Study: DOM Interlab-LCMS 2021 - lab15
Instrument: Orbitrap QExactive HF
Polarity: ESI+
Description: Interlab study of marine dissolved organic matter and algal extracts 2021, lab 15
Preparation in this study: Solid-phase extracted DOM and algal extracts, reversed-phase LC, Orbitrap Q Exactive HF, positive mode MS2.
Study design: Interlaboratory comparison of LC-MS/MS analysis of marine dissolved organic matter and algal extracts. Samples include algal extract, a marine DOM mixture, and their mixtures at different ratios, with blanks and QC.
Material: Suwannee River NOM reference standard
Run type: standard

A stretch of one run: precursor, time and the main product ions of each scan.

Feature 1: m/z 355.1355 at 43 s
strong (>30%): 156.9485 164.9205 218.9194 236.9297 286.9066 300.9307 336.8938
medium (5-30%): 62.9825 91.0580 166.9164 228.9454 282.9201 285.0097 300.9004 300.9503 303.0209 303.3312 304.8642 304.9058 319.1875 326.8476 337.1979

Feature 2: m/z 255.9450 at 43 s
strong (>30%): 197.0898 250.9316
medium (5-30%): 82.0270 168.0636 179.0793 182.0898 204.9334 208.1060 222.9446 226.1161 232.9217 238.1165 239.1014
weak (<5%): 80.0279 83.1001 84.9603 85.0269 139.9376 171.8674 176.0799 176.9387 225.8683

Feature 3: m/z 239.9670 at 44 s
strong (>30%): 196.0606
medium (5-30%): 150.0549 151.0630 152.0707 154.0502 178.0498 182.0447 194.0444 198.0398 216.9063 216.9444 220.0624 222.0400 222.0765 234.9549
weak (<5%): 168.0654 198.8961

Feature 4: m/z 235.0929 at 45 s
strong (>30%): 193.9302 211.9407 235.0920
medium (5-30%): 172.9524 179.1066 188.9248 190.9629 217.0819
weak (<5%): 59.0611 102.0554 158.0450 170.9140 189.0869 229.9515

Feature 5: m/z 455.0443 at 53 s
strong (>30%): 455.0429
medium (5-30%): 218.1699 303.3296 409.0367 437.0330
weak (<5%): 80.9302 90.0854 203.0343 213.0398 299.0183 313.1020 335.0194 411.0511 427.2020 437.1236

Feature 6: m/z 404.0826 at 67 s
strong (>30%): 230.0807 303.3394 340.0457 358.0578 358.0916 360.0723 386.0214 386.0519 386.0894
medium (5-30%): 126.0555 286.0723 296.0561 300.0499 314.0653 323.0384 330.2661 341.0504 358.0226 360.1223 368.0423 369.0432 376.0684

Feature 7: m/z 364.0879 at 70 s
strong (>30%): 164.0710 218.8964 256.0607 260.0916 272.0558 274.0716 282.0402 290.0667 300.0514 300.0875 303.3394 318.0262 318.0604 318.0984 320.0773 320.1113 328.0461 336.0718 346.0195 346.0530 346.0898 349.0794

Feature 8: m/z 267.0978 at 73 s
strong (>30%): 267.0970
medium (5-30%): 221.0437 221.0915 249.0867
weak (<5%): 175.0387 177.0546 179.0341 193.0491 193.0602 195.0762 205.0963 207.0396 207.0761 221.0557 221.1285 223.1069 231.0764 239.0341 239.0670 249.0380 249.0504 249.1232

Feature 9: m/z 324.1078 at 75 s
strong (>30%): 324.1070
medium (5-30%): 278.0652 278.1019 306.0602 306.0965
weak (<5%): 206.0808 216.1013 219.0182 232.0604 234.0761 236.0547 244.0603 260.0552 260.0907 262.1059 264.0494 264.0865 280.0823 280.1170 288.0864 296.0760 303.3444

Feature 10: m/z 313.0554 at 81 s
strong (>30%): 241.0497 267.0291 267.0971 285.0392 295.0926 295.1292 313.0518
medium (5-30%): 177.0544 223.0385 239.0338 239.0690 241.0135 257.0444 259.0235 267.0490 267.0632 267.1328 269.0438 285.0035 285.0753 295.0234 295.0602

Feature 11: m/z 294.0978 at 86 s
strong (>30%): 294.0966
medium (5-30%): 248.0543 248.0915 250.1071 276.0501 276.0863 276.1221
weak (<5%): 176.0708 190.0859 202.0862 204.0654 206.0808 219.2238 220.0607 230.0811 232.0968 234.0396 234.0759 248.1281 258.0755 266.0656 266.1020

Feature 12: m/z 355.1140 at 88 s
strong (>30%): 337.1031 355.1143
medium (5-30%): 91.0580 281.0444 283.0234 283.0601 285.0107 303.3341 309.0400 309.1084 319.0929 323.0879 327.0135 337.0542 337.1401
weak (<5%): 255.0294 263.0675 291.0488 293.1140 309.0032 309.0593 327.0500
